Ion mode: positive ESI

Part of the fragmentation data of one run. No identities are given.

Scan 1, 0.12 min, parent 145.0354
56.965 : 36
84.960 : 1000
85.963 : 23
97.008 : 40
99.044 : 53
102.970 : 266
120.981 : 123
121.966 : 120
122.019 : 596

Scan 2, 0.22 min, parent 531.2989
80.948 : 1000
90.977 : 389
96.922 : 387
98.919 : 231
106.950 : 98
112.896 : 107
122.924 : 759
191.077 : 577
260.000 : 316
327.987 : 225

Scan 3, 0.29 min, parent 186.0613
84.960 : 32
86.993 : 40
105.003 : 74
117.040 : 165
135.050 : 179
140.082 : 55
145.035 : 1000
146.036 : 59
163.045 : 901
164.047 : 54

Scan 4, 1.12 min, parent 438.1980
70.066 : 38
84.081 : 49
116.070 : 23
120.056 : 23
120.081 : 25
132.066 : 25
140.068 : 94
166.061 : 1000
279.145 : 312
307.139 : 160

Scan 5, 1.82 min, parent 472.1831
70.066 : 106
86.097 : 27
120.081 : 23
132.066 : 25
166.061 : 1000
167.065 : 38
313.130 : 199
341.125 : 122

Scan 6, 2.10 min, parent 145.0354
62.929 : 23
84.960 : 829
85.963 : 25
97.008 : 86
99.044 : 80
100.112 : 24
102.970 : 193
120.981 : 110
121.966 : 124
122.019 : 1000

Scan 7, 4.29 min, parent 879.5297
86.097 : 49
107.086 : 25
159.117 : 51
213.164 : 27
227.178 : 41
337.254 : 22
355.264 : 1000
356.266 : 122
373.274 : 495
374.276 : 50

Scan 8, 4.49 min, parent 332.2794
60.045 : 1000
67.055 : 338
81.070 : 585
95.086 : 686
109.101 : 312
123.117 : 250
279.231 : 373
296.258 : 437
314.269 : 753
332.282 : 763

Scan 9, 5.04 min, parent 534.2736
147.117 : 47
175.148 : 48
383.294 : 130
429.231 : 115
447.243 : 464
465.253 : 1000
466.256 : 108
483.261 : 47
493.247 : 52
511.257 : 130

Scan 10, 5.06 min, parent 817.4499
355.264 : 121
373.274 : 73
409.163 : 1000
410.167 : 129

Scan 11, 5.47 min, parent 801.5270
411.251 : 1000
412.254 : 283
413.266 : 901
414.269 : 107

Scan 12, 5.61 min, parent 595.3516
124.076 : 47
126.022 : 34
162.113 : 247
180.102 : 1000
181.106 : 92
303.171 : 266
319.240 : 25
319.829 : 30
394.698 : 25
462.263 : 30

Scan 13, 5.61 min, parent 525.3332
81.070 : 37
109.101 : 41
140.068 : 43
149.097 : 95
166.087 : 234
217.158 : 84
235.169 : 51
291.171 : 154
400.249 : 1000
401.250 : 109

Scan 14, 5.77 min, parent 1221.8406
70.065 : 28
86.097 : 27
435.247 : 113
436.253 : 127
437.264 : 1000
438.269 : 111
688.509 : 22
736.490 : 24
836.210 : 33
1079.421 : 23

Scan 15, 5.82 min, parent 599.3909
140.069 : 105
146.060 : 697
158.081 : 180
162.055 : 56
174.055 : 618
192.065 : 1000
355.264 : 364
356.270 : 57
553.887 : 59
599.391 : 546

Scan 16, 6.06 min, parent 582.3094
146.060 : 458
174.055 : 116
192.066 : 399
495.276 : 64
513.290 : 67
531.300 : 1000
532.301 : 63
541.280 : 206
549.310 : 224
559.296 : 588

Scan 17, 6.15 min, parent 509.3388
83.086 : 48
90.977 : 27
126.092 : 37
148.087 : 28
149.096 : 147
328.191 : 130
384.254 : 1000
385.257 : 106
430.931 : 28
509.338 : 198

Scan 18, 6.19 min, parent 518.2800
92.005 : 52
100.943 : 51
413.238 : 124
431.246 : 635
449.259 : 1000
450.264 : 112

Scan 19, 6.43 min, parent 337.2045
52.079 : 18
90.911 : 20
181.858 : 24
319.194 : 233
337.205 : 1000

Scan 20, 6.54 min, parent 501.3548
73.004 : 19
86.097 : 23
89.060 : 45
133.085 : 32
172.034 : 32
180.825 : 25
471.373 : 30
483.250 : 35
483.349 : 32
501.355 : 1000

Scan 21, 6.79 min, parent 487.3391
81.100 : 17
88.038 : 16
90.977 : 72
99.044 : 24
288.884 : 20
337.271 : 87
354.854 : 17
376.719 : 18
487.339 : 1000

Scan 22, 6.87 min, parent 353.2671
64.075 : 28
80.948 : 192
90.977 : 163
103.075 : 123
248.899 : 45
353.267 : 1000

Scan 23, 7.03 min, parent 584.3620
84.960 : 78
140.068 : 32
523.614 : 22
543.337 : 136
561.347 : 1000
562.351 : 180
579.359 : 82
584.361 : 30

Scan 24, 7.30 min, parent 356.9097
90.977 : 1000
220.935 : 617
288.921 : 162

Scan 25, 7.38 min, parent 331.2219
56.965 : 149
62.982 : 682
95.085 : 85
97.992 : 90
149.060 : 147
231.159 : 254
240.163 : 356
287.185 : 77
299.201 : 95
331.222 : 1000

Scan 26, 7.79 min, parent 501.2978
90.977 : 117
104.053 : 54
181.076 : 63
219.217 : 66
363.036 : 83
501.297 : 1000

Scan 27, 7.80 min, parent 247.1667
88.925 : 25
107.967 : 122
124.087 : 1000
219.789 : 26

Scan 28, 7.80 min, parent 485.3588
66.927 : 19
321.277 : 400
322.279 : 186
485.358 : 1000

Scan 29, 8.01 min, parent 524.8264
52.997 : 46
63.082 : 44
89.060 : 73
90.977 : 232
142.026 : 51
184.889 : 1000
252.876 : 759
320.863 : 437
383.002 : 66
500.519 : 62

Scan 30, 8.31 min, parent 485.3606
124.158 : 22
209.116 : 19
219.175 : 829
220.178 : 35
420.896 : 23
485.360 : 1000

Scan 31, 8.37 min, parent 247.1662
50.048 : 20
52.906 : 23
83.061 : 27
88.055 : 22
88.076 : 26
107.967 : 146
124.087 : 1000
198.965 : 28

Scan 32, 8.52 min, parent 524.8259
85.042 : 41
90.977 : 41
96.969 : 49
116.876 : 39
184.889 : 1000
185.890 : 55
252.876 : 628
320.865 : 418

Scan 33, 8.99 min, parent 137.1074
70.040 : 32
137.107 : 1000

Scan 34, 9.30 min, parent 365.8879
62.982 : 116
90.977 : 300
129.988 : 1000
150.805 : 78
184.889 : 111
189.071 : 53
252.139 : 50
252.169 : 62
270.239 : 58
332.328 : 61
